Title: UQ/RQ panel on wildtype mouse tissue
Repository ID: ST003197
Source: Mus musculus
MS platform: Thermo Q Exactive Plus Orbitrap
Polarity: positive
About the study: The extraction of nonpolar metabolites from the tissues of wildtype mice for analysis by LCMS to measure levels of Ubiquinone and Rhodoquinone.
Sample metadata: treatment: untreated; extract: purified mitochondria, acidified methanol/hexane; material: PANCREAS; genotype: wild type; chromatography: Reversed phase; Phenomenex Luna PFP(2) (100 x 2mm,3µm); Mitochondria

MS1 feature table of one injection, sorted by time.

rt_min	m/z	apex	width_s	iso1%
10.10	914.439	2.5e4	3	-
10.10	892.646	5.3e4	3	-
10.10	778.565	2.8e4	24	54
10.11	912.571	3.2e4	6	-
10.11	750.528	2.5e4	1	-
10.11	836.416	6.4e4	5	-
10.11	749.549	3.5e4	2	-
10.11	883.491	3.4e4	21	-
10.12	772.633	3.8e4	1	53
10.12	940.464	2.7e4	2	-
10.12	816.691	5.7e4	3	-
10.12	907.611	5.0e4	5	-
10.12	833.583	2.7e4	6	-
10.12	835.606	2.6e4	1	-
10.13	944.482	4.0e4	5	-
10.13	895.467	2.5e4	4	-
10.13	864.581	3.7e4	2	-
10.13	834.519	5.7e4	18	-
10.13	872.579	2.9e4	5	-
10.13	750.527	2.5e4	2	-
10.13	928.614	5.2e4	6	-
10.13	892.627	4.8e4	2	-
10.13	820.590	3.0e4	1	-
10.13	933.525	2.4e4	2	-
10.14	878.526	4.9e4	4	-
10.14	777.554	2.8e4	4	-
10.14	971.450	2.5e4	2	-
10.14	854.576	2.5e4	2	-
10.14	836.285	4.1e4	3	-
10.14	772.605	3.5e4	2	-
10.14	835.619	2.6e4	2	-
10.15	733.555	2.7e4	2	-
10.15	892.646	4.8e4	22	-
10.15	973.428	2.6e4	2	-
10.15	944.476	4.0e4	5	-
10.15	801.684	2.8e4	4	-
10.16	940.460	2.6e4	1	-
10.16	835.608	2.5e4	2	-
10.16	879.511	2.7e4	6	-
10.16	816.672	4.7e4	1	-
10.16	749.594	4.4e4	12	-
10.16	929.608	3.0e4	6	-
10.16	968.495	4.0e4	18	-
10.16	820.595	2.7e4	2	-
10.17	800.677	2.8e4	3	-
10.17	879.524	2.6e4	2	-
10.17	797.585	3.2e4	7	-
10.17	733.565	2.5e4	2	-
10.17	882.478	5.2e4	16	-
10.17	907.633	5.1e4	22	-
10.17	940.466	3.3e4	8	-
10.17	781.569	3.8e4	5	-
10.17	866.599	2.7e4	1	-
10.18	971.440	3.1e4	3	-
10.18	973.445	2.5e4	4	-
10.18	898.496	2.5e4	23	-
10.18	631.551	3.2e4	17	-
10.18	833.241	2.5e4	12	-
10.19	864.578	4.2e4	3	-
10.19	750.526	2.7e4	2	-
10.19	945.459	2.5e4	3	-
10.19	836.285	4.0e4	19	-
10.19	895.463	2.4e4	1	-
10.19	834.602	6.6e4	44	-
10.19	852.529	2.3e4	3	-
10.20	944.479	3.7e4	20	-
10.20	966.489	3.1e4	10	-
10.20	826.559	2.9e4	7	-
10.20	932.480	2.6e4	6	-
10.20	817.666	2.6e4	3	-
10.20	879.508	2.5e4	2	-
10.20	933.534	2.5e4	3	-
10.20	777.564	2.4e4	2	-
10.20	945.446	2.5e4	3	-
10.20	914.450	2.3e4	1	-
10.20	971.454	2.8e4	2	-
10.21	750.539	3.2e4	1	-
10.21	973.439	2.8e4	11	-
10.21	817.688	2.8e4	2	-
10.21	772.626	4.2e4	1	-
10.21	913.435	3.5e4	2	-
10.21	880.628	3.0e4	11	-
10.22	893.470	5.8e4	33	-
10.22	994.516	3.7e4	18	-
10.22	891.639	5.2e4	3	-
10.22	928.615	4.6e4	5	-
10.22	996.512	3.5e4	15	-
10.22	971.441	3.0e4	7	-
10.22	750.525	2.5e4	1	-
10.22	801.680	2.3e4	4	-
10.22	718.567	5.5e4	36	-
10.22	913.463	3.3e4	5	-
10.23	708.500	2.3e4	10	-
10.23	781.573	3.7e4	31	-
10.23	865.595	3.4e4	3	-
10.23	729.562	2.6e4	14	-
10.23	817.572	2.8e4	18	-
10.23	800.674	2.8e4	3	-
10.23	875.734	2.8e4	15	-
10.24	802.648	4.7e4	16	-
10.24	816.694	5.9e4	2	-
10.24	777.553	2.9e4	9	-
10.24	820.592	2.7e4	5	-
10.24	895.466	2.7e4	2	-
10.24	776.563	4.3e4	2	-
10.24	760.220	4.2e4	24	-
10.24	970.490	2.5e4	12	-
10.24	834.242	2.5e4	7	-
10.24	772.626	3.8e4	1	-
10.25	719.567	2.6e4	52	-
10.25	933.529	2.4e4	3	-
10.25	931.489	3.1e4	2	58
10.25	835.522	2.6e4	8	-
10.26	750.527	3.4e4	5	-
10.26	866.608	2.4e4	1	-
10.26	940.457	2.5e4	1	-
10.26	864.603	3.5e4	1	-
10.27	854.573	2.5e4	2	-
10.27	884.526	3.1e4	2	-
10.27	931.506	3.0e4	1	-
10.27	850.556	2.6e4	2	-
10.28	928.587	4.9e4	2	-
10.28	966.500	2.5e4	2	-
10.28	800.675	2.4e4	2	-
10.28	801.675	2.4e4	2	-
10.28	636.351	2.3e4	28	-
10.29	772.605	3.8e4	2	47
10.29	912.569	3.1e4	9	-
10.29	817.674	2.9e4	2	-
10.29	908.635	2.3e4	14	-
10.30	891.640	4.9e4	8	-
10.30	835.606	3.3e4	2	-
10.30	929.608	3.0e4	6	-
10.30	940.462	2.7e4	1	-
10.30	866.605	2.6e4	4	-
10.30	928.588	4.6e4	6	-
10.30	865.585	3.3e4	4	-
10.30	749.594	4.0e4	4	-
10.30	817.572	2.7e4	6	-
10.31	884.533	3.1e4	3	-
10.31	820.602	2.7e4	1	-
10.31	776.558	4.5e4	4	-
10.31	800.673	2.7e4	2	80
10.32	864.590	3.2e4	1	-
10.33	897.485	2.6e4	6	-
10.33	703.556	2.4e4	12	-
10.33	970.490	2.4e4	5	-
10.33	945.472	2.4e4	1	-
10.33	913.461	2.4e4	5	-
10.34	878.544	4.5e4	3	-
10.34	833.588	2.5e4	12	-
10.34	834.246	2.4e4	4	-
10.34	880.628	3.3e4	18	-
10.34	931.479	2.6e4	2	-
10.35	797.585	2.9e4	7	-
10.35	884.521	2.7e4	1	-
10.35	631.555	2.9e4	30	-
10.35	971.451	2.4e4	1	-
10.35	765.618	3.8e4	36	-
10.35	883.503	2.9e4	1	-
10.36	931.492	2.9e4	2	-
10.36	816.690	6.4e4	33	42
10.36	865.587	3.1e4	1	-
10.36	772.621	4.5e4	6	-
10.36	850.553	2.7e4	5	-
10.36	828.527	3.0e4	2	-
10.36	872.573	2.6e4	9	-
10.37	777.553	2.8e4	4	-
10.37	933.529	2.5e4	1	-
10.38	945.474	2.8e4	2	-
10.38	749.594	4.0e4	2	-
10.38	928.612	4.7e4	11	-
10.38	835.615	2.5e4	2	-
10.38	971.434	2.4e4	2	-
10.38	815.705	6.3e4	1	-
10.38	854.590	2.8e4	9	-
10.39	884.535	2.8e4	3	-
10.39	933.532	2.4e4	2	-
10.39	836.417	5.7e4	10	-
10.39	874.732	4.9e4	58	-
10.39	741.526	6.4e4	41	-
10.39	940.462	2.9e4	5	-
10.40	764.505	2.4e4	3	-
10.40	929.609	2.8e4	1	-
10.40	896.472	2.7e4	4	-
10.40	722.493	2.4e4	3	-
10.41	800.672	2.5e4	1	-
10.41	884.520	3.1e4	2	-
10.42	797.582	2.7e4	5	-
10.42	832.586	5.0e4	59	-
10.42	907.603	3.6e4	1	-
10.42	850.558	3.3e4	3	-
10.42	882.504	3.6e4	1	-
10.42	892.471	6.8e4	17	-
10.42	772.619	4.0e4	4	-
10.42	820.584	2.9e4	6	-
10.43	929.608	3.6e4	2	-
10.43	901.546	2.4e4	10	-
10.43	891.646	3.2e4	4	-
10.43	865.592	2.5e4	2	-
10.44	945.481	2.3e4	3	-
10.44	864.576	3.3e4	2	-
10.44	835.618	2.8e4	12	-
10.45	817.682	2.8e4	1	-
10.45	802.645	4.5e4	32	55
10.45	878.529	4.1e4	3	-
10.45	828.529	3.7e4	21	-
10.45	872.576	3.0e4	6	-
10.45	897.487	2.5e4	13	-
10.45	834.516	4.6e4	7	-
10.45	800.675	2.6e4	1	76
10.46	830.568	2.6e4	1	-
10.46	882.478	4.1e4	4	-
10.46	891.634	3.1e4	1	-
10.46	820.599	2.7e4	2	-
10.47	884.535	3.2e4	4	-
10.47	912.567	2.9e4	12	-
10.48	850.554	2.9e4	1	-
10.48	797.590	2.8e4	1	-
10.48	896.487	2.4e4	7	-
10.48	815.551	2.6e4	5	-
10.49	863.539	4.2e4	1	-
10.49	703.558	2.5e4	29	-
10.49	929.608	2.8e4	4	-
10.49	934.524	2.8e4	1	-
10.49	778.567	2.5e4	16	-
10.49	886.551	5.8e4	19	-
10.49	913.457	2.5e4	19	-
10.50	929.581	2.4e4	2	-
10.50	882.503	3.6e4	2	-
10.50	884.533	3.1e4	26	-
10.50	797.580	2.6e4	4	-
10.51	864.575	3.5e4	2	-
10.51	883.492	2.9e4	5	-
10.51	932.493	2.8e4	10	-
10.52	722.505	2.7e4	8	-
10.52	878.544	4.1e4	2	-
10.52	776.579	4.4e4	2	-
10.52	776.557	4.7e4	3	-
10.52	850.560	2.7e4	2	-
10.53	820.586	3.0e4	3	-
10.53	797.589	2.8e4	1	-
10.54	996.509	2.5e4	13	-
10.55	883.488	2.4e4	3	-
10.55	817.690	2.5e4	3	-
10.55	865.581	2.8e4	2	-
10.55	834.250	2.7e4	3	-
10.56	834.522	5.5e4	11	-
10.57	907.630	4.9e4	1	-
10.57	928.612	4.9e4	15	-
10.57	797.580	2.7e4	2	-
10.58	875.735	3.0e4	5	-
10.58	968.495	2.4e4	11	-
10.58	933.530	2.6e4	6	-
10.58	929.607	2.5e4	4	-
10.58	826.566	2.5e4	11	-
10.58	882.479	3.9e4	6	-
10.58	834.244	2.6e4	6	-
10.58	878.558	4.8e4	2	40
10.58	864.566	3.6e4	3	-
10.59	749.542	5.0e4	30	-
10.59	835.521	2.9e4	22	-
10.59	797.592	3.2e4	2	-
10.59	872.570	3.0e4	5	-
10.60	854.589	3.1e4	3	-
10.60	932.506	2.4e4	1	-
10.60	968.495	2.4e4	8	-
10.60	836.417	5.2e4	2	-
10.60	875.737	2.5e4	3	-
10.60	886.557	4.8e4	2	-
10.60	944.483	2.6e4	20	-
10.61	815.553	2.4e4	7	-
10.61	776.575	4.5e4	3	-
10.61	865.591	2.6e4	2	-
10.62	797.582	2.8e4	15	-
10.62	776.558	4.6e4	3	62
10.62	901.546	2.5e4	22	-
10.63	878.557	4.3e4	2	-
10.63	765.632	3.9e4	2	-
10.63	931.516	3.8e4	10	-
10.63	833.589	2.7e4	32	-
10.64	750.528	3.4e4	17	-
10.64	817.692	2.5e4	2	-
10.64	854.595	2.4e4	1	-
10.64	820.606	2.5e4	1	-
10.64	912.567	2.6e4	7	-
10.65	815.682	6.5e4	5	-
10.65	929.607	2.5e4	2	-
10.66	878.543	4.1e4	6	-
10.66	817.574	2.4e4	3	-
10.66	623.510	2.7e4	1	-
10.66	872.580	2.5e4	2	-
10.66	865.580	2.8e4	4	-
10.67	817.678	2.7e4	3	-
10.67	820.593	2.9e4	3	-
10.68	883.492	2.7e4	3	-
10.69	875.727	2.4e4	3	-
10.69	776.554	4.1e4	1	-
10.69	893.459	2.8e4	1	-
10.69	912.595	2.5e4	1	-
10.70	882.507	3.7e4	2	-
10.70	815.704	6.7e4	8	-
10.71	834.249	2.4e4	3	-
10.71	854.589	2.3e4	3	-
10.71	834.607	3.8e4	2	-
10.71	890.609	3.7e4	3	-
10.71	913.429	2.6e4	2	-
10.71	883.489	2.8e4	8	-
10.72	718.563	4.4e4	20	-
10.72	932.496	2.3e4	6	-
10.72	802.650	3.4e4	1	-
10.73	749.542	4.8e4	18	-
10.73	750.524	2.6e4	1	-
10.73	778.561	2.6e4	4	-
10.73	891.469	6.8e4	1	71
10.73	850.555	2.8e4	1	-
10.74	776.564	3.9e4	3	45
10.75	815.682	6.4e4	2	-
10.75	939.475	2.6e4	27	-
10.76	891.469	6.7e4	1	-
10.76	828.518	2.9e4	2	-
10.76	929.609	2.8e4	3	-
10.76	835.615	2.5e4	5	-
10.77	776.573	4.0e4	2	-
10.77	781.575	3.2e4	19	-
10.77	850.566	2.9e4	3	-
10.77	753.561	2.9e4	25	-
10.77	817.680	2.8e4	1	-
10.78	872.573	3.3e4	15	-
10.78	864.562	3.2e4	1	-
10.78	929.607	2.5e4	2	-
10.78	854.587	2.4e4	2	-
10.79	815.703	6.3e4	2	-
10.79	778.567	2.4e4	17	-
10.79	820.588	2.7e4	4	-
10.80	817.573	2.7e4	17	-
10.80	815.553	2.6e4	12	-
10.81	928.611	4.7e4	3	-
10.81	875.727	2.4e4	3	-
10.81	749.593	3.2e4	2	-
10.81	891.451	7.4e4	3	-
10.81	865.589	2.4e4	1	-
10.82	816.695	5.1e4	2	-
10.82	850.561	3.1e4	2	-
10.82	896.469	2.4e4	2	-
10.82	817.674	2.7e4	2	-
10.83	828.526	2.7e4	3	-
10.83	891.469	7.1e4	2	-
10.83	815.682	6.9e4	12	-
10.83	928.587	4.6e4	2	-
10.83	765.609	3.5e4	3	-
10.84	929.606	2.9e4	2	-
10.84	880.482	5.6e4	1	-
10.84	836.416	5.0e4	9	84
10.84	912.568	2.5e4	21	-
10.84	864.569	3.6e4	5	74
10.84	828.518	2.7e4	2	-
10.84	893.455	2.7e4	4	-
10.85	820.592	2.9e4	2	-
10.85	718.559	3.9e4	2	-
10.85	878.551	3.8e4	2	-
10.85	772.614	4.7e4	14	-
10.86	933.535	2.6e4	7	-
10.86	850.573	2.5e4	1	-
10.86	900.544	2.5e4	1	90
10.87	776.561	4.1e4	2	-
10.87	765.631	3.3e4	1	-
10.87	816.691	5.6e4	12	-
10.88	907.627	4.4e4	19	-
10.88	931.518	3.5e4	11	-
10.88	773.620	2.3e4	2	-
10.88	776.576	3.8e4	2	-
10.88	875.732	2.4e4	8	-
10.89	796.579	4.8e4	18	-
10.89	883.512	2.5e4	1	-
10.89	878.539	4.2e4	4	-
10.89	929.604	2.6e4	2	-
10.89	835.617	2.5e4	3	-
10.89	765.609	3.5e4	5	-
10.89	907.594	3.4e4	2	-
10.89	850.565	2.7e4	2	-
10.90	854.588	2.4e4	2	-
10.91	835.603	2.5e4	1	-
10.91	828.530	2.7e4	5	-
10.92	836.416	4.7e4	2	-
10.92	913.430	2.6e4	1	-
10.94	928.614	3.8e4	9	-
10.94	864.525	2.6e4	1	-
10.94	834.248	2.8e4	20	-
10.94	835.522	2.9e4	40	-
10.94	939.471	2.6e4	11	-
10.95	875.728	2.4e4	3	-
10.95	776.563	4.0e4	3	-
10.95	850.574	2.8e4	2	-
10.96	882.481	4.9e4	30	-
10.96	884.518	3.3e4	5	-
10.96	817.675	2.4e4	2	-
10.97	765.631	3.5e4	3	-
10.97	845.459	2.3e4	2	-
10.97	883.492	2.9e4	16	-
